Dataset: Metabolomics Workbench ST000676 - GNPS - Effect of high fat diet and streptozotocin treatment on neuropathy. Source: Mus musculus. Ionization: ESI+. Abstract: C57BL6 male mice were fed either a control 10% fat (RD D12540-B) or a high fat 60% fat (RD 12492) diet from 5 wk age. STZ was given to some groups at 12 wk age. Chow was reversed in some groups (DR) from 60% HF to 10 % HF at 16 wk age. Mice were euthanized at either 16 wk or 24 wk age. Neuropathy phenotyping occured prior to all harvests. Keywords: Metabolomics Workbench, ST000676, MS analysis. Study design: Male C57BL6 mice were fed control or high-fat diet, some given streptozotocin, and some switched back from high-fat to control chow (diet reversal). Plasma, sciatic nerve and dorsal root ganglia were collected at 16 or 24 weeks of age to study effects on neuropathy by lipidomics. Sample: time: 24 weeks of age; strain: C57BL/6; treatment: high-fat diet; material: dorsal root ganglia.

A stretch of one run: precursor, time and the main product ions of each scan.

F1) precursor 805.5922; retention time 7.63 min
mz: 142.1328, i: 2.6 | mz: 143.1169, i: 20.6 | mz: 143.1537, i: 53.3 | mz: 413.2520, i: 2.5 | mz: 413.2766, i: 1.3 | mz: 414.2699, i: 6.8 | mz: 415.2732, i: 3.0 | mz: 685.4407, i: 3.8 | mz: 690.6447, i: 10.2 | mz: 745.4457, i: 14.2 | mz: 745.5029, i: 1.7 | mz: 769.4748, i: 1.7 | mz: 769.5002, i: 1.4 | mz: 805.5836, i: 100.0

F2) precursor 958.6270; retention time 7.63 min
mz: 551.3331, i: 3.1 | mz: 607.3896, i: 11.2 | mz: 663.4529, i: 100.0 | mz: 680.4769, i: 35.8 | mz: 958.6329, i: 10.3

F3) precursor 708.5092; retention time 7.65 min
mz: 439.2032, i: 3.0 | mz: 495.2670, i: 12.1 | mz: 551.3273, i: 16.1 | mz: 607.3904, i: 26.9 | mz: 663.4518, i: 53.0 | mz: 706.2615, i: 1.4 | mz: 708.5129, i: 100.0

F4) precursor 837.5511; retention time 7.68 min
mz: 158.0914, i: 4.2 | mz: 175.1185, i: 100.0 | mz: 175.1421, i: 15.4 | mz: 652.5366, i: 10.7 | mz: 654.6045, i: 13.3 | mz: 685.4408, i: 4.2 | mz: 743.4792, i: 4.4 | mz: 774.5885, i: 3.7 | mz: 777.3884, i: 10.4 | mz: 777.5720, i: 4.5 | mz: 777.5983, i: 5.6 | mz: 778.5650, i: 3.7 | mz: 778.6039, i: 31.0 | mz: 778.6370, i: 8.4

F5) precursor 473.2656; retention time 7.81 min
mz: 59.0628, i: 11.7 | mz: 88.1112, i: 2.8 | mz: 301.1474, i: 4.2 | mz: 361.1907, i: 4.3 | mz: 376.8266, i: 2.1 | mz: 410.8730, i: 2.0 | mz: 412.9154, i: 2.5 | mz: 412.9831, i: 2.0 | mz: 413.2677, i: 47.3 | mz: 414.2777, i: 2.7 | mz: 417.2475, i: 3.1 | mz: 438.4066, i: 2.3 | mz: 456.3533, i: 2.1 | mz: 473.2623, i: 100.0

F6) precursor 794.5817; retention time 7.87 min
mz: 86.0978, i: 1.3 | mz: 132.1375, i: 38.8 | mz: 446.9893, i: 1.1 | mz: 471.0349, i: 1.0 | mz: 614.6149, i: 0.8 | mz: 699.2651, i: 0.9 | mz: 699.2895, i: 1.5 | mz: 794.5847, i: 100.0

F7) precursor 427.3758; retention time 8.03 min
mz: 59.0632, i: 17.6 | mz: 88.1128, i: 13.3 | mz: 105.0286, i: 18.8 | mz: 139.1075, i: 16.2 | mz: 185.1172, i: 96.1 | mz: 241.0666, i: 21.9 | mz: 297.2280, i: 12.2 | mz: 315.2556, i: 30.1 | mz: 345.0055, i: 15.7 | mz: 355.8659, i: 21.3 | mz: 383.1855, i: 46.3 | mz: 386.1825, i: 13.9 | mz: 410.4221, i: 14.3 | mz: 427.3752, i: 100.0

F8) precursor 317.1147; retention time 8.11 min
mz: 88.1145, i: 3.6 | mz: 98.9735, i: 1.9 | mz: 128.9517, i: 3.7 | mz: 210.9964, i: 1.7 | mz: 214.9526, i: 2.2 | mz: 256.9643, i: 16.6 | mz: 256.9883, i: 2.4 | mz: 264.2330, i: 1.9 | mz: 282.1638, i: 1.8 | mz: 282.2551, i: 2.2 | mz: 298.8925, i: 2.6 | mz: 300.2416, i: 3.4 | mz: 300.2575, i: 2.1 | mz: 317.1149, i: 100.0

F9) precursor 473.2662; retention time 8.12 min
mz: 59.0623, i: 11.9 | mz: 88.1117, i: 2.1 | mz: 128.9525, i: 1.2 | mz: 249.0607, i: 1.4 | mz: 301.1506, i: 1.1 | mz: 305.1328, i: 1.7 | mz: 361.1836, i: 6.2 | mz: 412.9476, i: 2.2 | mz: 413.2640, i: 33.3 | mz: 414.2789, i: 2.9 | mz: 415.2684, i: 2.8 | mz: 417.2550, i: 2.2 | mz: 456.3432, i: 2.3 | mz: 473.2598, i: 100.0

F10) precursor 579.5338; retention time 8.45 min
mz: 301.1409, i: 100.0 | mz: 579.5346, i: 17.1

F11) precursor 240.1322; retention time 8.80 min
mz: 84.0842, i: 2.9 | mz: 85.0415, i: 16.7 | mz: 127.0866, i: 36.2 | mz: 139.0465, i: 2.6 | mz: 149.0239, i: 5.8 | mz: 153.1033, i: 4.4 | mz: 158.0144, i: 2.6 | mz: 164.0828, i: 2.7 | mz: 180.9776, i: 7.7 | mz: 198.0908, i: 4.5 | mz: 198.1175, i: 5.8 | mz: 198.1550, i: 3.7 | mz: 223.1463, i: 3.1 | mz: 240.1362, i: 100.0

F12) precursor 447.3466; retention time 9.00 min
mz: 149.0220, i: 41.9 | mz: 167.0351, i: 15.5 | mz: 289.1702, i: 8.1 | mz: 307.1909, i: 11.2 | mz: 308.9998, i: 11.2 | mz: 343.0025, i: 10.3 | mz: 386.9716, i: 13.3 | mz: 387.0363, i: 9.0 | mz: 406.3200, i: 12.9 | mz: 428.9474, i: 6.6 | mz: 429.1380, i: 13.2 | mz: 430.2586, i: 13.2 | mz: 438.8278, i: 6.7 | mz: 447.3514, i: 100.0

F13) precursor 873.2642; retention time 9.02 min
mz: 59.0629, i: 3.9 | mz: 184.0727, i: 74.4 | mz: 185.0755, i: 5.3 | mz: 599.4861, i: 4.4 | mz: 687.6142, i: 3.7 | mz: 687.6494, i: 5.2 | mz: 688.6374, i: 25.0 | mz: 811.4360, i: 4.0 | mz: 813.0963, i: 3.9 | mz: 813.5326, i: 6.5 | mz: 870.9160, i: 3.3 | mz: 870.9698, i: 6.7 | mz: 873.2709, i: 100.0

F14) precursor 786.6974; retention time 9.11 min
mz: 88.1125, i: 8.2 | mz: 184.0748, i: 2.8 | mz: 207.9954, i: 0.6 | mz: 396.2073, i: 0.5 | mz: 601.5041, i: 0.6 | mz: 601.5292, i: 1.0 | mz: 685.4490, i: 0.7 | mz: 688.6323, i: 0.9 | mz: 699.5969, i: 3.7 | mz: 726.4680, i: 1.7 | mz: 744.6333, i: 0.9 | mz: 786.7002, i: 100.0

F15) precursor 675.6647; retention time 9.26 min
mz: 285.1657, i: 2.5 | mz: 360.3531, i: 12.8 | mz: 397.2908, i: 5.4 | mz: 577.5274, i: 3.3 | mz: 640.6292, i: 100.0 | mz: 658.6420, i: 2.6 | mz: 675.6652, i: 12.9

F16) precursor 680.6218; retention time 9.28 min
mz: 439.2023, i: 3.7 | mz: 495.2619, i: 18.9 | mz: 551.3264, i: 20.8 | mz: 607.3903, i: 29.4 | mz: 663.4536, i: 100.0 | mz: 680.6223, i: 12.8

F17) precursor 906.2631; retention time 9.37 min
mz: 207.0313, i: 0.7 | mz: 221.0840, i: 2.5 | mz: 266.9992, i: 0.8 | mz: 281.0511, i: 3.1 | mz: 295.1038, i: 1.0 | mz: 341.0181, i: 4.4 | mz: 355.0694, i: 10.0 | mz: 369.1215, i: 0.5 | mz: 415.0385, i: 1.1 | mz: 429.0898, i: 15.3 | mz: 503.1104, i: 1.3 | mz: 577.1193, i: 0.6 | mz: 889.2363, i: 1.0 | mz: 906.2604, i: 100.0

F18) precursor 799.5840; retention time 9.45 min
mz: 149.0221, i: 4.3 | mz: 150.0291, i: 0.6 | mz: 167.0357, i: 1.4 | mz: 279.1556, i: 1.3 | mz: 391.2859, i: 18.0 | mz: 392.2870, i: 14.5 | mz: 408.3097, i: 0.6 | mz: 717.5691, i: 0.5 | mz: 717.6000, i: 2.1 | mz: 739.4059, i: 0.5 | mz: 739.4176, i: 1.2 | mz: 739.4413, i: 0.8 | mz: 763.4055, i: 0.8 | mz: 799.5872, i: 100.0

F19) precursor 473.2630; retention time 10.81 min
mz: 59.0629, i: 13.7 | mz: 88.1137, i: 4.1 | mz: 301.1440, i: 3.8 | mz: 305.1240, i: 2.5 | mz: 308.9823, i: 1.4 | mz: 357.1488, i: 2.8 | mz: 387.8978, i: 1.6 | mz: 412.9438, i: 2.4 | mz: 413.1534, i: 1.6 | mz: 413.2660, i: 48.1 | mz: 414.2776, i: 2.6 | mz: 415.0850, i: 2.6 | mz: 415.2791, i: 1.6 | mz: 473.2639, i: 100.0

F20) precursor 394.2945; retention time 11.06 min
mz: 116.1433, i: 100.0 | mz: 149.0226, i: 15.2 | mz: 150.0259, i: 19.0 | mz: 151.0280, i: 23.6 | mz: 152.0310, i: 8.1 | mz: 169.0363, i: 3.2 | mz: 281.1628, i: 2.6 | mz: 282.1660, i: 2.4 | mz: 377.2648, i: 3.0 | mz: 377.3257, i: 5.5 | mz: 394.2967, i: 59.2

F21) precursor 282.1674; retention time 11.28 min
mz: 122.0296, i: 3.2 | mz: 123.0338, i: 4.1 | mz: 149.0235, i: 33.3 | mz: 150.0262, i: 54.0 | mz: 151.0278, i: 100.0 | mz: 152.0307, i: 73.5 | mz: 162.0050, i: 4.3 | mz: 180.9779, i: 11.2 | mz: 197.0994, i: 3.0 | mz: 206.0881, i: 5.5 | mz: 207.0912, i: 7.4 | mz: 208.0934, i: 15.5 | mz: 219.0818, i: 5.0 | mz: 282.1689, i: 44.1

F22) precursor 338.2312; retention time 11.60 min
mz: 59.0627, i: 100.0 | mz: 60.0650, i: 16.9 | mz: 60.0830, i: 32.0 | mz: 88.1144, i: 3.4 | mz: 149.0239, i: 9.6 | mz: 256.2664, i: 3.8 | mz: 278.9380, i: 4.3 | mz: 279.0927, i: 3.0 | mz: 279.1610, i: 5.5 | mz: 280.1019, i: 3.9 | mz: 296.1954, i: 3.4 | mz: 303.3069, i: 4.2 | mz: 321.2690, i: 3.4 | mz: 321.3193, i: 6.1

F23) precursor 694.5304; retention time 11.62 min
mz: 301.1417, i: 2.8 | mz: 302.1431, i: 3.3 | mz: 413.2695, i: 3.9 | mz: 414.2670, i: 6.0 | mz: 415.2728, i: 9.0 | mz: 416.2727, i: 5.6 | mz: 579.5341, i: 100.0 | mz: 694.5326, i: 39.7

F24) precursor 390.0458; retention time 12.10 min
mz: 88.1136, i: 34.8 | mz: 149.0248, i: 40.4 | mz: 294.9102, i: 25.5 | mz: 312.9313, i: 26.3 | mz: 329.8696, i: 26.9 | mz: 346.0221, i: 25.5 | mz: 349.0550, i: 48.0 | mz: 354.9633, i: 22.6 | mz: 355.0634, i: 20.4 | mz: 355.2263, i: 19.4 | mz: 355.2541, i: 57.0 | mz: 355.2823, i: 100.0 | mz: 373.1909, i: 18.7 | mz: 373.3062, i: 26.5

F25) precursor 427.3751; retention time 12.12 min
mz: 105.0289, i: 65.6 | mz: 139.1114, i: 11.0 | mz: 149.0183, i: 33.0 | mz: 185.1161, i: 64.7 | mz: 262.9835, i: 19.8 | mz: 297.2434, i: 13.7 | mz: 301.1384, i: 16.9 | mz: 315.2510, i: 17.0 | mz: 341.1343, i: 20.7 | mz: 344.9817, i: 33.6 | mz: 345.2424, i: 13.6 | mz: 367.2407, i: 15.6 | mz: 383.1803, i: 75.6 | mz: 427.3701, i: 100.0

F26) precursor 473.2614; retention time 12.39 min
mz: 59.0626, i: 12.2 | mz: 88.1127, i: 4.4 | mz: 226.9981, i: 1.5 | mz: 301.1406, i: 5.0 | mz: 309.0075, i: 1.0 | mz: 357.1468, i: 4.7 | mz: 361.1882, i: 1.5 | mz: 378.9186, i: 1.2 | mz: 412.8940, i: 2.1 | mz: 413.2650, i: 45.1 | mz: 414.2707, i: 6.5 | mz: 415.2766, i: 2.3 | mz: 417.2663, i: 1.0 | mz: 473.2652, i: 100.0
